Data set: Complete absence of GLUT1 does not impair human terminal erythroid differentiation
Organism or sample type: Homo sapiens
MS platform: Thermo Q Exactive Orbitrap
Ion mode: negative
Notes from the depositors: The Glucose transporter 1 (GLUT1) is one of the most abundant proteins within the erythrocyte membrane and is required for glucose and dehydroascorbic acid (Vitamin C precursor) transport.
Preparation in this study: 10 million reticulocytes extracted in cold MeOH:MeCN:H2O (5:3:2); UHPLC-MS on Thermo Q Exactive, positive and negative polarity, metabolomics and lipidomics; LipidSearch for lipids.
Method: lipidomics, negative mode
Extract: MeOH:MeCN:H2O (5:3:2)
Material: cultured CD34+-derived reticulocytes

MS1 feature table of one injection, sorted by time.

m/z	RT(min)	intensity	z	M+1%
194.8531	0.79	1.7e4	-	-
151.0753	0.79	1.6e4	-	-
1117.2114	0.79	1.3e4	-	-
189.1025	0.79	1.1e4	-	-
331.1527	0.80	6.6e4	1	19
345.1471	0.80	2.5e4	-	-
392.1773	0.80	2.3e4	-	-
407.1477	0.80	2.2e4	-	-
164.3482	0.80	2.1e4	-	-
286.1662	0.80	1.7e4	-	-
189.9787	0.81	1.5e4	-	-
218.0930	0.81	1.4e4	-	-
160.0969	0.81	1.1e4	-	-
150.8884	0.81	4.8e4	-	-
347.1266	0.81	2.9e4	-	-
221.1039	0.81	1.6e4	-	-
133.0508	0.81	1.5e4	-	-
214.1443	0.81	1.4e4	-	-
198.1241	0.81	1.2e4	-	-
155.0815	0.82	5.2e4	-	-
166.0975	0.82	5.2e4	-	-
185.0923	0.82	2.5e4	-	-
183.0766	0.82	2.5e4	-	-
131.0351	0.82	1.7e4	-	-
142.0861	0.82	1.3e4	-	-
301.1440	0.82	1.1e4	-	-
159.0666	0.83	3.0e4	-	-
375.1790	0.83	2.1e4	-	-
152.8855	0.83	1.9e4	-	-
165.0852	0.83	1.3e4	-	-
265.1445	0.83	1.3e4	-	-
154.1056	0.83	1.2e4	-	-
128.0704	0.83	1.1e4	-	-
150.0742	0.83	1.0e4	-	-
307.1551	0.84	1.6e5	1	19
294.1789	0.84	8.7e4	-	-
180.8550	0.84	5.5e4	-	-
279.1601	0.84	3.9e4	-	-
329.1371	0.84	1.6e4	-	-
158.0713	0.84	1.2e4	-	-
